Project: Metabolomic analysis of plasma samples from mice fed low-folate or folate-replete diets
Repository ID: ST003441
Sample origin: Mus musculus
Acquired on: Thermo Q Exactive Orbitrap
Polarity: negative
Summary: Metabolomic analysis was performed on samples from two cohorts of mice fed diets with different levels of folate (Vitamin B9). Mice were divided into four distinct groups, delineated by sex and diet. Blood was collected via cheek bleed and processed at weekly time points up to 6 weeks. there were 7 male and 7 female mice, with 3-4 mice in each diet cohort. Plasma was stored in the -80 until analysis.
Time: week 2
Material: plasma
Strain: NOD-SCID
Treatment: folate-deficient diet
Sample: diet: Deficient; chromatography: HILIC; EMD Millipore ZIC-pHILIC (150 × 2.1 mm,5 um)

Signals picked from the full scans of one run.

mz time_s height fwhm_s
289.068 707 1.1e5 11
310.903 707 9.4e4 43
271.058 707 6.3e4 10
256.896 707 4.6e4 46
261.073 707 4.3e4 11
330.961 708 2.2e5 11
329.965 708 7.0e4 11
408.939 708 5.5e4 11
236.922 708 3.7e4 39
95.980 709 2.2e5 17
260.126 709 1.9e5 13
251.987 709 1.3e5 12
79.957 710 3.8e4 8
146.046 711 2.1e5 9
190.036 711 6.3e4 8
238.128 711 5.3e4 77
163.074 711 3.8e4 66
208.935 713 1.2e5 52
162.961 713 7.6e4 37
298.914 713 6.6e4 38
217.072 713 5.7e4 17
134.973 713 5.4e4 33
174.955 714 8.2e4 39
224.917 714 7.4e4 62
294.180 714 6.8e4 64
199.960 714 3.6e4 7
232.925 715 2.5e5 50
228.933 715 4.5e4 32
280.903 715 4.0e4 43
360.870 715 3.9e4 37
215.093 715 3.8e4 60
846.594 716 3.3e5 240
78.959 716 3.1e5 6
154.063 716 9.3e4 69
122.968 716 7.4e4 49
156.944 716 6.1e4 34
188.940 716 4.7e4 34
220.937 716 4.6e4 46
233.925 716 4.1e4 40
873.612 716 4.0e4 69
438.848 716 3.9e4 31
186.000 716 3.9e4 13
235.122 716 3.7e4 73
259.921 716 3.5e4 53
173.958 717 1.3e5 40
221.952 717 1.0e5 12
151.040 719 2.0e5 34
200.969 719 9.1e4 13
79.957 719 6.7e4 9
236.106 719 6.0e4 46
136.008 720 1.3e5 14
187.025 720 6.0e4 11
335.903 720 3.9e4 53
258.922 721 1.9e5 51
168.982 721 1.2e5 12
236.024 721 1.2e5 9
205.973 721 8.3e4 14
112.937 721 7.2e4 15
145.099 721 4.1e4 23
244.953 722 1.5e5 8
313.005 722 1.5e5 19
226.943 722 9.5e4 8
677.096 722 4.0e4 12
320.897 722 3.9e4 36
156.937 722 3.6e4 13
78.959 723 3.4e5 14
165.041 723 3.1e5 19
305.070 723 3.0e5 11
166.976 723 2.8e5 10
633.131 723 2.0e5 12
322.931 723 9.7e4 10
406.904 723 5.6e4 25
328.926 723 5.5e4 26
312.009 723 4.0e4 14
396.867 723 3.7e4 50
308.073 724 1.8e5 13
336.899 724 1.6e5 50
639.138 724 1.5e5 11
209.031 724 1.2e5 14
614.152 724 1.2e5 12
655.113 724 8.7e4 12
390.983 724 7.8e4 19
155.947 724 6.4e4 37
661.121 724 5.5e4 13
204.914 724 4.3e4 39
321.066 724 3.7e4 24
276.932 727 7.4e4 42
358.881 727 5.0e4 21
140.979 727 4.3e4 40
91.022 729 4.6e5 34
206.047 729 5.1e4 43
197.959 729 4.5e4 65
189.041 729 4.3e4 20
110.970 729 4.1e4 7
444.905 729 4.1e4 7
144.046 729 3.8e4 190
340.932 730 1.9e5 8
198.955 730 1.7e5 65
270.940 730 1.6e5 8
262.954 730 1.2e5 8
289.950 730 7.3e4 8
257.925 730 5.0e4 59
290.947 730 4.8e4 7
138.988 730 4.3e4 11
273.002 730 4.0e4 8
269.943 730 3.8e4 8
180.959 730 3.6e4 37
210.973 732 3.2e5 10
287.954 732 2.0e5 8
366.928 732 1.8e5 10
554.126 732 1.0e5 11
209.977 732 8.8e4 10
348.918 732 6.8e4 8
373.040 733 6.8e4 6
247.058 733 6.4e4 7
365.932 733 5.9e4 8
229.047 733 5.7e4 6
348.904 734 3.0e5 6
236.912 734 6.3e4 4
238.901 734 6.0e4 5
200.987 734 5.1e4 11
228.922 734 4.8e4 7
270.926 735 2.0e5 5
330.893 735 1.7e5 7
158.935 735 1.6e5 5
216.919 735 1.1e5 6
260.874 735 1.0e5 5
356.890 735 6.8e4 8
336.869 735 6.1e4 6
374.900 735 5.9e4 5
224.907 735 4.2e4 5
229.003 735 4.1e4 7
241.003 735 3.9e4 8
238.892 736 1.9e5 6
218.945 736 1.7e5 6
449.026 736 1.7e5 5
253.915 736 1.3e5 7
254.912 736 1.3e5 7
134.916 736 7.8e4 19
152.918 736 5.7e4 19
84.009 736 4.2e4 61
120.938 736 3.6e4 19
456.809 738 3.0e5 13
472.783 738 9.5e4 13
576.760 738 7.3e4 7
216.898 738 7.2e4 15
278.912 738 4.6e4 11
79.957 739 9.9e4 5
294.887 739 8.4e4 15
218.914 739 7.6e4 13
156.927 739 6.5e4 11
236.894 739 4.6e4 11
259.840 739 4.5e4 6
882.559 739 4.0e4 9
592.732 739 3.8e4 11
196.886 739 3.7e4 9
380.851 739 3.6e4 7
176.917 740 4.1e5 11
85.030 740 3.0e5 5
176.934 740 1.3e5 12
175.937 740 1.1e5 12
254.904 740 1.1e5 13
238.880 740 8.0e4 12
217.909 740 6.7e4 13
458.805 740 5.9e4 11
178.913 740 4.1e4 8
195.927 741 4.6e5 11
254.895 741 3.7e5 8
97.960 741 3.7e5 11
314.878 741 2.2e5 11
308.049 741 2.0e5 18
276.877 741 1.4e5 11
352.834 741 1.3e5 13
406.016 741 1.3e5 14
280.891 741 8.2e4 8
434.827 741 7.5e4 12
414.821 741 7.2e4 6
374.855 741 5.6e4 14
93.001 741 4.1e4 26
358.869 741 3.8e4 11
232.884 742 2.8e5 12
80.965 742 2.6e5 225
138.971 742 2.1e5 13
330.843 742 1.9e5 13
292.896 742 1.3e5 8
338.855 742 1.2e5 14
79.957 742 1.1e5 6
107.934 742 9.9e4 217
136.940 742 8.1e4 19
547.947 742 4.4e4 13
237.884 742 4.2e4 7
570.742 742 4.2e4 10
330.852 742 3.7e4 12
218.906 743 3.4e5 13
105.936 743 1.8e5 209
450.791 743 7.6e4 12
427.998 743 6.9e4 13
554.765 743 6.7e4 12
198.928 743 5.2e4 11
434.814 745 2.1e5 10
396.826 745 8.5e4 8
96.985 745 8.2e4 13
412.843 745 4.9e4 12
295.977 746 5.3e4 7
261.150 746 4.5e4 103
191.009 747 4.4e5 19
390.037 747 2.1e5 6
296.974 747 2.0e5 7
312.934 747 1.1e5 8
206.946 747 8.3e4 8
74.991 747 6.4e4 71
528.874 747 5.9e4 7
182.965 747 5.1e4 48
408.925 748 1.2e5 7
310.957 748 8.1e4 12
111.045 748 5.0e4 15
216.020 748 4.4e4 13
231.000 749 3.4e5 12
189.125 749 2.3e5 15
432.939 749 8.4e4 7
154.999 749 8.0e4 8
406.993 749 6.5e4 5
141.005 749 4.4e4 10
219.182 749 4.1e4 9
147.030 750 4.5e5 14
450.949 750 4.2e5 6
126.989 750 2.4e5 12
217.017 750 2.3e5 10
213.002 750 2.1e5 13
332.952 750 1.4e5 11
430.919 750 1.0e5 7
449.953 750 9.0e4 6
405.017 750 8.9e4 9
332.939 750 8.7e4 9
130.999 750 8.6e4 9
169.000 750 6.7e4 13
279.953 750 5.2e4 9
430.906 750 4.9e4 8
246.978 750 4.4e4 12
426.999 750 4.4e4 8
128.987 750 3.7e4 8
405.030 752 1.6e5 7
96.978 752 1.5e5 214
252.982 752 1.0e5 13
250.987 752 6.3e4 13
232.989 752 4.3e4 7
191.091 753 1.5e5 7
191.050 753 7.9e4 9
256.986 753 5.6e4 15
260.874 753 4.8e4 20
250.958 753 4.2e4 11
211.107 753 3.9e4 9
190.952 754 1.6e5 6
234.984 754 1.2e5 29
332.961 754 5.5e4 11
186.116 754 4.7e4 9
345.080 754 4.2e4 14
354.933 754 3.6e4 11
157.015 755 2.1e5 11
125.900 755 1.8e5 15
264.953 755 6.3e4 45
169.012 755 4.4e4 13
205.036 757 2.3e5 12
273.014 757 4.8e4 13
216.919 759 6.6e4 23
118.952 759 4.6e4 55
338.888 759 3.7e4 49
125.900 760 1.8e5 35
251.033 760 5.6e4 14
251.042 761 6.3e4 14
216.982 761 4.1e4 12
216.929 761 3.7e4 43
158.935 762 1.0e5 23
191.089 762 9.2e4 9
285.155 762 7.4e4 12
260.911 762 3.7e4 54
170.119 763 4.4e4 80
277.145 763 3.6e4 27
78.959 764 1.3e5 6
305.049 764 1.1e5 21
270.926 764 4.0e4 13
308.058 766 6.0e4 89
236.912 767 4.1e4 26
191.030 769 1.7e5 13
335.903 769 5.6e4 37
123.902 770 4.6e5 20
336.899 770 1.7e5 50
154.999 772 1.3e5 11
78.959 772 1.1e5 7
238.109 773 1.0e5 309
396.867 773 4.1e4 40
887.568 775 6.9e4 39
159.114 775 6.8e4 18
286.913 775 3.6e4 25
208.935 776 9.4e4 28
234.914 776 7.6e4 36
252.925 776 5.0e4 39
210.932 776 3.9e4 31
140.072 776 3.9e4 49
292.892 778 1.7e5 28
174.947 778 1.6e5 47
78.959 778 1.1e5 18
310.903 778 8.8e4 32
158.945 778 4.6e4 47
194.906 779 6.9e4 34
140.966 779 4.2e4 39
293.892 779 3.6e4 31
170.997 780 1.5e5 32
139.007 780 1.3e5 35
224.916 780 5.9e4 43
314.888 780 4.8e4 57
258.922 781 2.1e5 278
154.966 781 4.7e4 11
232.925 784 4.4e5 32
173.958 784 1.9e5 37
174.955 784 1.4e5 35
155.947 784 9.8e4 37
154.063 784 7.4e4 39
206.047 784 6.3e4 90
237.125 785 3.5e5 307
168.051 785 6.9e4 321
233.925 785 6.7e4 31
234.922 785 4.2e4 30
306.077 786 3.9e4 53
188.940 787 8.4e4 44
123.902 790 2.9e5 7
162.961 790 1.4e5 49
204.914 790 6.5e4 48
196.929 790 5.8e4 43
156.944 791 8.4e4 47
156.955 791 5.3e4 38
206.951 791 4.7e4 35
228.932 792 1.0e5 36
358.881 792 7.5e4 40
280.904 792 6.2e4 83
337.899 792 4.3e4 49
122.968 793 9.6e4 60
244.906 793 4.4e4 35
143.108 794 3.2e5 37
298.914 796 1.0e5 54
194.940 796 9.4e4 42
78.959 796 7.9e4 7
312.012 796 3.5e4 44
320.896 797 6.0e4 44
222.916 797 4.1e4 42
234.933 797 3.5e4 36
134.974 798 7.6e4 41
180.959 798 6.3e4 37
125.901 802 3.5e4 12
386.035 805 2.4e5 13
240.871 805 4.3e4 33
389.038 806 7.6e4 12
408.016 806 4.7e4 12
287.040 809 5.2e4 31
291.056 810 1.0e5 31
356.187 810 3.6e4 37
314.190 813 7.0e4 30
185.091 815 3.1e5 24
371.177 816 3.9e4 19
265.058 817 2.1e5 25
353.179 817 1.0e5 17
331.185 817 8.5e4 18
181.060 817 7.6e4 24
251.063 817 7.3e4 24
229.081 817 5.5e4 23
269.074 817 5.4e4 25
334.143 817 5.0e4 26
141.067 817 3.8e4 36
143.108 819 3.3e5 25
419.151 819 6.1e4 19
433.146 819 4.0e4 18
153.113 820 2.7e5 23
427.010 820 4.0e4 26
146.096 820 3.6e4 20
203.089 821 1.1e5 30
219.067 821 6.5e4 25
243.082 821 5.2e4 30
96.009 822 4.6e4 99
381.204 823 3.8e4 172
143.108 826 3.1e5 24
357.028 826 4.3e4 35
319.064 827 2.3e5 38
78.959 827 5.7e4 13
307.030 827 3.7e4 30
309.054 827 3.5e4 23
321.201 828 7.5e4 26
125.900 831 3.9e4 13
320.897 833 4.0e4 20
228.932 834 6.5e4 17
188.940 834 5.7e4 20
358.881 834 4.8e4 17
341.193 840 2.3e5 17
294.180 840 6.7e4 306
125.900 841 6.0e4 16
251.053 841 3.8e4 30
362.149 843 6.0e4 29
271.082 843 4.9e4 24
235.122 843 4.3e4 146
279.069 844 5.3e4 31
173.112 844 4.8e4 12
